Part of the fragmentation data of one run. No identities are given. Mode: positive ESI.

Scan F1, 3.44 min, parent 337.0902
70.0059; 18 | 84.0286; 23 | 98.9263; 10 | 110.0246; 100 | 116.9390; 9 | 120.0386; 10 | 129.0591; 21 | 130.0460; 11 | 139.0815; 6 | 147.0732; 23 | 155.0526; 7 | 186.0954; 7 | 217.1053; 6 | 226.1317; 8 | 231.0996; 13 | 244.1434; 26 | 249.1166; 9 | 266.1426; 10 | 274.9576; 7 | 292.9671; 19 | 313.1811; 7 | 337.0886; 25

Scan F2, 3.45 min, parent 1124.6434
296.1795; 6 | 342.1670; 6 | 344.1650; 10 | 454.2199; 7 | 455.2546; 12 | 456.2682; 4 | 472.2415; 10 | 472.2843; 5 | 583.3225; 34 | 584.3263; 12 | 653.4002; 9 | 654.3998; 6 | 682.3843; 9 | 781.4645; 45 | 782.4695; 16 | 783.4721; 5 | 926.5059; 100 | 927.5090; 55 | 928.5034; 12 | 1124.6481; 39

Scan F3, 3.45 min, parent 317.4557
70.0064; 7 | 72.0223; 9 | 84.0269; 24 | 86.0448; 6 | 98.9289; 5 | 104.9856; 33 | 110.0249; 13 | 129.0600; 48 | 149.0215; 100 | 150.0250; 11 | 153.0657; 4 | 156.0397; 5 | 159.0564; 4 | 191.0892; 5 | 194.9705; 6 | 211.1224; 5 | 226.9398; 5 | 228.1438; 6 | 256.9396; 4 | 274.9540; 6 | 283.1776; 4 | 292.9681; 13

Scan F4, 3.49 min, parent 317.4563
70.0071; 11 | 84.0264; 16 | 104.9851; 37 | 110.0254; 7 | 116.9390; 6 | 120.0364; 10 | 129.0602; 46 | 130.0613; 6 | 132.0588; 6 | 139.0473; 6 | 149.0212; 100 | 150.0235; 15 | 157.0723; 7 | 159.0567; 7 | 183.1171; 9 | 211.1139; 11 | 215.9576; 6 | 228.1479; 7 | 257.1771; 6 | 269.1561; 6 | 274.9557; 7 | 292.9653; 7

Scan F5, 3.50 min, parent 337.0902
70.0071; 22 | 83.0063; 8 | 83.9892; 12 | 84.0259; 16 | 101.8999; 7 | 110.0251; 100 | 111.0304; 14 | 120.0362; 21 | 129.0582; 19 | 130.0443; 23 | 147.0734; 14 | 156.0389; 7 | 168.0797; 9 | 226.1283; 9 | 231.1004; 14 | 244.1430; 26 | 245.1407; 8 | 249.1136; 10 | 266.1397; 8 | 274.9557; 9 | 292.9675; 18 | 337.0905; 49

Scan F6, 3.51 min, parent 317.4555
70.0074; 11 | 84.0267; 19 | 86.0424; 10 | 104.9854; 23 | 110.0248; 19 | 116.9420; 5 | 129.0613; 32 | 130.0638; 4 | 149.0220; 100 | 150.0257; 22 | 172.9887; 4 | 183.1194; 8 | 210.1361; 4 | 211.1135; 6 | 239.1345; 5 | 256.1446; 7 | 256.9421; 8 | 268.1501; 5 | 270.9598; 4 | 274.9523; 15 | 292.9691; 18

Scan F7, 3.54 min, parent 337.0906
70.0071; 14 | 84.0275; 22 | 92.9931; 7 | 98.9259; 16 | 102.0061; 6 | 110.0245; 100 | 111.0282; 5 | 116.9431; 6 | 120.0346; 14 | 129.0631; 19 | 130.0445; 21 | 139.0791; 6 | 147.0749; 9 | 177.0748; 5 | 240.1012; 6 | 244.1429; 19 | 248.1275; 5 | 266.1375; 8 | 274.9569; 7 | 292.9688; 9 | 313.1703; 7 | 337.0921; 31

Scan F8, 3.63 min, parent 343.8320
70.0069; 30 | 84.0281; 23 | 98.9265; 7 | 104.9854; 11 | 110.0243; 100 | 120.0372; 15 | 125.0284; 7 | 129.0609; 36 | 130.0447; 9 | 147.0739; 12 | 155.0579; 7 | 163.0391; 21 | 197.0641; 7 | 213.0997; 7 | 217.1055; 14 | 240.1026; 12 | 244.1433; 38 | 274.1324; 7 | 288.1315; 11 | 295.1652; 7 | 341.1699; 22 | 342.1490; 7

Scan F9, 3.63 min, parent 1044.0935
245.0899; 100 | 246.0918; 15 | 342.1730; 4 | 355.1457; 6 | 356.1378; 7 | 373.1613; 14 | 455.2603; 8 | 472.2886; 4 | 583.3207; 34 | 584.3256; 11 | 827.4347; 50 | 828.4404; 21 | 829.4443; 7 | 865.4809; 6 | 926.5068; 4 | 1032.6152; 5 | 1033.6265; 5

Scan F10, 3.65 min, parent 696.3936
70.0071; 18 | 155.0810; 6 | 169.1005; 6 | 183.0806; 5 | 200.1107; 34 | 201.1152; 5 | 228.1092; 12 | 245.0901; 100 | 246.0869; 7 | 331.1518; 6 | 342.1675; 10 | 373.1643; 5 | 409.2373; 5 | 427.2601; 6 | 428.2032; 7 | 455.2555; 16 | 472.2895; 6 | 555.3254; 6 | 583.3204; 32 | 584.3299; 12 | 638.3500; 10 | 639.3506; 8

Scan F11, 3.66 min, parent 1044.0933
245.0903; 100 | 246.0941; 13 | 342.1638; 5 | 355.1524; 5 | 356.1335; 4 | 373.1585; 11 | 455.2614; 6 | 583.3250; 25 | 584.3236; 13 | 682.4056; 4 | 827.4343; 47 | 828.4361; 17 | 829.4374; 5 | 865.4832; 8 | 926.5129; 5 | 1032.6161; 9

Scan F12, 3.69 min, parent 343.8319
70.0067; 39 | 84.0268; 28 | 104.9853; 16 | 110.0248; 100 | 115.0397; 8 | 120.0363; 26 | 129.0610; 25 | 130.0411; 12 | 163.0400; 13 | 183.1141; 8 | 184.0768; 9 | 190.0766; 8 | 198.0996; 8 | 213.0588; 8 | 217.1095; 16 | 240.1033; 9 | 244.1424; 25 | 251.0924; 8 | 266.1404; 13 | 288.1354; 12 | 321.1566; 7 | 341.1694; 13

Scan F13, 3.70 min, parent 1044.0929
245.0905; 100 | 246.0946; 18 | 247.0956; 5 | 314.1653; 6 | 355.1553; 5 | 356.1385; 4 | 373.1678; 10 | 455.2573; 7 | 555.3195; 7 | 583.3220; 26 | 584.3252; 7 | 827.4313; 34 | 828.4347; 25 | 829.4406; 7 | 865.4838; 8 | 1032.6147; 7 | 1033.6188; 5

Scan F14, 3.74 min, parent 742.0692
70.0077; 14 | 86.0439; 23 | 116.0253; 6 | 155.0800; 16 | 169.1033; 6 | 183.0809; 9 | 183.1147; 11 | 184.0845; 9 | 200.1098; 100 | 201.0896; 9 | 201.1120; 11 | 211.1164; 10 | 228.1091; 20 | 344.1640; 12 | 409.2398; 10 | 428.2069; 8 | 633.6703; 7 | 638.3487; 8 | 666.0239; 28 | 666.3628; 6 | 666.7006; 10 | 667.0176; 9

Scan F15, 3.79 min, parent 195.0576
83.0065; 7 | 110.0245; 30 | 122.9990; 14 | 132.9164; 7 | 138.0255; 100 | 139.0278; 6 | 150.9328; 5 | 195.0575; 29

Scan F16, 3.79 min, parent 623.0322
289.9243; 6 | 331.9397; 8 | 351.9467; 6 | 393.9594; 16 | 413.9685; 11 | 415.9625; 11 | 455.9798; 13 | 457.9756; 5 | 475.9866; 16 | 477.9833; 30 | 540.0032; 80 | 541.0061; 10 | 558.0145; 29 | 623.0321; 100

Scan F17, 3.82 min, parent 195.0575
83.0053; 6 | 110.0248; 29 | 122.9994; 17 | 132.9160; 6 | 138.0255; 100 | 139.0289; 8 | 150.9312; 8 | 195.0576; 33

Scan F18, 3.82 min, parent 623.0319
289.9244; 4 | 331.9379; 7 | 351.9455; 8 | 353.9418; 4 | 373.9516; 4 | 393.9610; 14 | 413.9686; 10 | 415.9644; 10 | 455.9820; 14 | 457.9762; 5 | 475.9870; 19 | 477.9839; 29 | 540.0028; 79 | 541.0071; 9 | 558.0135; 28 | 623.0319; 100

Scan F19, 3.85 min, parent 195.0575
83.0065; 11 | 110.0243; 27 | 122.9994; 11 | 132.9170; 8 | 138.0256; 100 | 139.0287; 8 | 150.9310; 7 | 195.0573; 27

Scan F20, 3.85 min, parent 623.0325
331.9386; 7 | 351.9469; 6 | 353.9409; 5 | 393.9606; 15 | 413.9681; 9 | 415.9651; 14 | 455.9794; 15 | 457.9767; 4 | 475.9868; 17 | 477.9821; 28 | 540.0025; 82 | 541.0046; 9 | 558.0151; 30 | 623.0322; 100

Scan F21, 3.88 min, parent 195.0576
83.0064; 6 | 110.0242; 25 | 122.9989; 13 | 138.0257; 100 | 139.0286; 4 | 150.9321; 5 | 195.0579; 21

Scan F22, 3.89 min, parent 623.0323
289.9254; 5 | 331.9388; 8 | 351.9473; 6 | 393.9601; 12 | 413.9666; 10 | 415.9626; 11 | 455.9804; 14 | 457.9780; 4 | 475.9878; 18 | 477.9836; 30 | 540.0024; 82 | 541.0073; 9 | 558.0129; 31 | 623.0312; 100

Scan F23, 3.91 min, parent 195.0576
83.0059; 9 | 110.0242; 22 | 122.9995; 12 | 138.0255; 100 | 139.0284; 7 | 150.9312; 5 | 195.0576; 21

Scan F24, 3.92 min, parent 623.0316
269.9167; 5 | 289.9254; 5 | 331.9361; 8 | 351.9457; 5 | 393.9604; 16 | 413.9688; 12 | 415.9631; 12 | 455.9792; 16 | 475.9876; 18 | 477.9839; 33 | 540.0024; 80 | 541.0052; 8 | 558.0130; 33 | 559.0191; 4 | 623.0321; 100

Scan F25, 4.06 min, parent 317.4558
70.0095; 6 | 84.0279; 8 | 86.0422; 7 | 104.9859; 20 | 110.0229; 5 | 112.0373; 6 | 129.0599; 17 | 149.0218; 100 | 157.0733; 4 | 159.0535; 4 | 185.0697; 5 | 196.1142; 7 | 197.9442; 7 | 212.9851; 5 | 234.9390; 9 | 252.9468; 7 | 256.9441; 8 | 261.1209; 6 | 274.9568; 5 | 292.9706; 14 | 315.1565; 5 | 315.1797; 7

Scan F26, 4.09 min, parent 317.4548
70.0055; 5 | 72.0244; 5 | 84.0275; 9 | 86.0411; 5 | 98.9246; 5 | 104.9849; 25 | 110.0259; 7 | 129.0597; 18 | 149.0217; 100 | 150.0254; 15 | 194.9693; 7 | 195.1088; 5 | 216.9280; 6 | 251.1358; 7 | 252.9498; 7 | 254.1371; 5 | 256.1455; 7 | 256.9430; 8 | 274.9548; 6 | 277.1226; 5 | 292.9668; 8 | 315.1577; 6

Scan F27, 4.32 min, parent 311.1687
110.9973; 5 | 125.0165; 5 | 149.0218; 4 | 153.0168; 22 | 181.0923; 6 | 191.0765; 15 | 209.0890; 100 | 210.0921; 8 | 237.0882; 13

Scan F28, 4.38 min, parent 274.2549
88.0226; 14 | 98.9273; 4 | 102.0414; 11 | 106.0392; 13 | 110.0226; 4 | 116.9419; 5 | 150.9305; 4 | 153.0004; 4 | 172.9560; 4 | 195.0534; 12 | 230.2252; 12 | 256.2453; 21 | 274.2542; 100

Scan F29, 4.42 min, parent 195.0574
83.0059; 6 | 110.0242; 29 | 122.9994; 16 | 132.9175; 5 | 138.0255; 100 | 139.0283; 7 | 150.9297; 4 | 195.0562; 28

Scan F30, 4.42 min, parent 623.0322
289.9223; 5 | 331.9403; 10 | 333.9359; 4 | 351.9439; 5 | 393.9610; 15 | 413.9644; 11 | 415.9642; 15 | 455.9791; 14 | 457.9769; 4 | 475.9876; 18 | 477.9842; 29 | 540.0031; 87 | 541.0048; 9 | 558.0150; 33 | 623.0320; 100

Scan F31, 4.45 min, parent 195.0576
83.0066; 5 | 110.0248; 24 | 122.9997; 15 | 138.0257; 100 | 139.0290; 7 | 150.9312; 5 | 195.0574; 31

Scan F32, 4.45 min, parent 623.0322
289.9253; 5 | 331.9379; 8 | 333.9341; 4 | 351.9456; 7 | 353.9434; 4 | 393.9599; 17 | 413.9676; 14 | 415.9636; 12 | 455.9801; 13 | 457.9746; 5 | 475.9879; 21 | 477.9834; 33 | 540.0032; 78 | 541.0048; 8 | 558.0144; 34 | 559.0176; 4 | 623.0331; 100

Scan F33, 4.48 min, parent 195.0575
83.0059; 8 | 110.0245; 20 | 122.9977; 11 | 138.0257; 100 | 139.0282; 5 | 150.9312; 6 | 195.0578; 21

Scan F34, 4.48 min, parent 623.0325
289.9247; 6 | 331.9409; 7 | 351.9468; 8 | 353.9429; 5 | 393.9583; 17 | 395.9536; 4 | 413.9669; 15 | 415.9624; 13 | 455.9808; 16 | 457.9793; 4 | 475.9866; 21 | 477.9833; 36 | 540.0029; 85 | 541.0068; 6 | 558.0124; 30 | 623.0325; 100

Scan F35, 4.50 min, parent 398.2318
102.0050; 7 | 129.0618; 6 | 175.0878; 7 | 277.1349; 5 | 338.2559; 8 | 339.2492; 6 | 398.2315; 100

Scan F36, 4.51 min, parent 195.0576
83.0058; 7 | 108.9919; 6 | 110.0246; 28 | 122.9995; 15 | 138.0256; 100 | 139.0293; 5 | 150.9324; 6 | 195.0577; 26

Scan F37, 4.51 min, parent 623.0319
331.9379; 8 | 351.9471; 5 | 393.9594; 17 | 413.9669; 11 | 415.9640; 13 | 455.9800; 14 | 457.9780; 6 | 475.9882; 15 | 477.9837; 29 | 478.9893; 5 | 540.0035; 75 | 541.0051; 11 | 558.0145; 31 | 623.0309; 100

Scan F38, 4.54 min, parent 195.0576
83.0055; 7 | 108.9937; 5 | 110.0243; 27 | 123.0001; 14 | 138.0259; 100 | 150.9293; 5 | 195.0578; 26

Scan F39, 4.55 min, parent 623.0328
331.9373; 8 | 351.9469; 6 | 393.9589; 14 | 413.9693; 13 | 415.9626; 12 | 455.9791; 15 | 475.9878; 21 | 477.9836; 30 | 478.9831; 5 | 540.0034; 81 | 541.0041; 9 | 558.0141; 28 | 623.0326; 100

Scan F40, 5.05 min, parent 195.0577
83.0057; 7 | 110.0250; 26 | 122.9993; 14 | 132.9171; 6 | 138.0259; 100 | 139.0282; 5 | 195.0573; 25

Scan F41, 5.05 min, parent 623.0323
269.9160; 4 | 289.9234; 5 | 331.9371; 7 | 351.9450; 5 | 393.9599; 15 | 413.9671; 10 | 415.9624; 11 | 455.9807; 13 | 475.9881; 14 | 477.9839; 29 | 478.9832; 4 | 540.0025; 78 | 541.0019; 8 | 558.0147; 34 | 623.0325; 100

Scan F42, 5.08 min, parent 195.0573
83.0059; 7 | 108.9946; 6 | 110.0247; 27 | 122.9999; 12 | 138.0252; 100 | 139.0289; 7 | 195.0576; 24

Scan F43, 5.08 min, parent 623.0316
289.9243; 5 | 291.9194; 5 | 331.9385; 7 | 351.9471; 5 | 393.9607; 14 | 413.9666; 10 | 415.9629; 9 | 455.9810; 12 | 457.9776; 4 | 475.9886; 17 | 477.9831; 28 | 540.0027; 71 | 541.0060; 7 | 558.0151; 28 | 623.0330; 100

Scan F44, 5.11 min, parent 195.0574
83.0065; 7 | 108.9895; 4 | 110.0241; 22 | 122.9984; 14 | 138.0258; 100 | 139.0303; 5 | 195.0571; 23

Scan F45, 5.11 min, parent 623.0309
289.9265; 4 | 331.9382; 8 | 351.9476; 7 | 353.9427; 5 | 393.9607; 14 | 413.9645; 10 | 415.9633; 11 | 455.9825; 13 | 457.9778; 6 | 475.9910; 14 | 477.9832; 32 | 540.0024; 80 | 541.0051; 8 | 558.0133; 28 | 623.0333; 100

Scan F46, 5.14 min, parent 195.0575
83.0067; 8 | 108.9926; 6 | 110.0242; 27 | 122.9988; 19 | 138.0258; 100 | 195.0581; 30

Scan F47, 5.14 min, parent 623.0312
289.9260; 4 | 291.9171; 4 | 331.9394; 7 | 351.9473; 7 | 393.9607; 18 | 413.9646; 11 | 415.9647; 9 | 455.9791; 14 | 457.9728; 4 | 475.9867; 13 | 477.9837; 34 | 478.9828; 4 | 540.0022; 79 | 541.0057; 9 | 558.0145; 31 | 559.0157; 4 | 623.0319; 100

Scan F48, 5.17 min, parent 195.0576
83.0064; 6 | 108.9922; 4 | 110.0242; 30 | 122.9989; 12 | 132.9145; 5 | 138.0257; 100 | 139.0283; 6 | 195.0572; 30

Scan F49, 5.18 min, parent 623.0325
289.9253; 4 | 329.9449; 4 | 331.9357; 8 | 351.9446; 5 | 393.9614; 14 | 395.9556; 4 | 413.9688; 10 | 415.9626; 10 | 455.9814; 13 | 457.9763; 4 | 475.9866; 16 | 477.9835; 37 | 478.9872; 4 | 540.0032; 81 | 541.0052; 10 | 558.0150; 29 | 623.0316; 100

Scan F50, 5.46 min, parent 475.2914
128.9111; 4 | 228.9545; 5 | 251.0234; 83 | 252.0270; 18 | 307.0927; 100 | 308.1003; 19 | 363.1597; 83 | 364.1633; 35 | 419.2296; 11 | 473.3220; 5

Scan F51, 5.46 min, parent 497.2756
128.9109; 5 | 162.0142; 7 | 186.9632; 8 | 196.0625; 4 | 385.1466; 6 | 441.2102; 29 | 442.2180; 10 | 497.2743; 100

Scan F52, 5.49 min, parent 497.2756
104.9429; 8 | 128.9113; 4 | 265.1002; 3 | 268.9825; 4 | 441.2096; 31 | 442.2101; 12 | 497.2758; 100

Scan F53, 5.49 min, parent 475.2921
147.0774; 4 | 251.0246; 81 | 252.0276; 21 | 307.0934; 94 | 308.0972; 22 | 363.1603; 100 | 364.1625; 17 | 419.2275; 8 | 473.3224; 4

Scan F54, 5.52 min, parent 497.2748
104.9455; 7 | 128.9082; 3 | 166.9725; 6 | 186.9624; 4 | 195.0645; 3 | 309.1057; 3 | 353.0758; 3 | 365.1711; 3 | 441.2105; 26 | 442.2068; 5 | 497.2731; 100

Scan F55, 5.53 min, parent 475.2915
91.0042; 4 | 104.9450; 4 | 184.8591; 5 | 251.0239; 98 | 252.0263; 15 | 307.0927; 100 | 308.0947; 13 | 325.1078; 6 | 363.1599; 92 | 364.1624; 27 | 419.2269; 6 | 473.3360; 6

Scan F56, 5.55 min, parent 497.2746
104.9453; 3 | 105.9468; 1 | 128.9100; 2 | 166.9687; 2 | 186.9635; 4 | 237.0825; 1 | 337.0893; 2 | 385.1411; 2 | 386.1440; 2 | 441.2090; 17 | 442.2117; 9 | 497.2752; 100

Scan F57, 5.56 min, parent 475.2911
147.0766; 5 | 251.0245; 81 | 252.0276; 13 | 307.0919; 100 | 308.0956; 21 | 363.1593; 84 | 364.1616; 25 | 419.2279; 7

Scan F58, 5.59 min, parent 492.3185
104.9448; 10 | 186.9619; 4 | 251.0228; 27 | 252.0271; 5 | 307.0919; 57 | 308.0947; 13 | 363.1587; 100 | 364.1631; 19 | 419.2257; 22 | 420.2263; 10 | 441.2066; 14

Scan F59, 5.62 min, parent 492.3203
104.9450; 9 | 162.9151; 4 | 175.0016; 8 | 184.8586; 4 | 211.0639; 4 | 251.0233; 35 | 307.0910; 49 | 308.0937; 11 | 363.1601; 100 | 364.1602; 31 | 419.2270; 23 | 420.2232; 5 | 441.2140; 14

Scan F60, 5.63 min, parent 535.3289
228.9553; 5 | 251.0247; 17 | 252.0287; 5 | 307.0939; 27 | 308.0961; 5 | 363.1592; 76 | 364.1651; 17 | 419.2242; 23 | 420.2301; 7 | 441.2115; 19 | 442.2121; 4 | 475.2923; 5 | 476.2954; 6 | 497.2748; 100 | 498.2747; 18

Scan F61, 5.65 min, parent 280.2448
93.0177; 82 | 95.0361; 100 | 99.8903; 47 | 105.0203; 64 | 117.0260; 61 | 133.0603; 46 | 135.0744; 52 | 148.9855; 56

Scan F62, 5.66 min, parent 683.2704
186.9647; 6 | 188.9386; 7 | 228.9563; 7 | 268.9806; 5 | 519.2584; 100 | 520.2623; 26

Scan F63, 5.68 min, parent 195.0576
83.0058; 9 | 110.0242; 18 | 122.9998; 13 | 138.0254; 100 | 139.0257; 5 | 195.0581; 25

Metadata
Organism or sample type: Bifidobacterium longum subsp. infantis
Instrument: impact HD
Time: 48 h
Treatment: no supplement (control)
Setting: anaerobic
Medium: diluted BHI
Extract: 50% methanol-water
Strain: ATCC 15697
Project: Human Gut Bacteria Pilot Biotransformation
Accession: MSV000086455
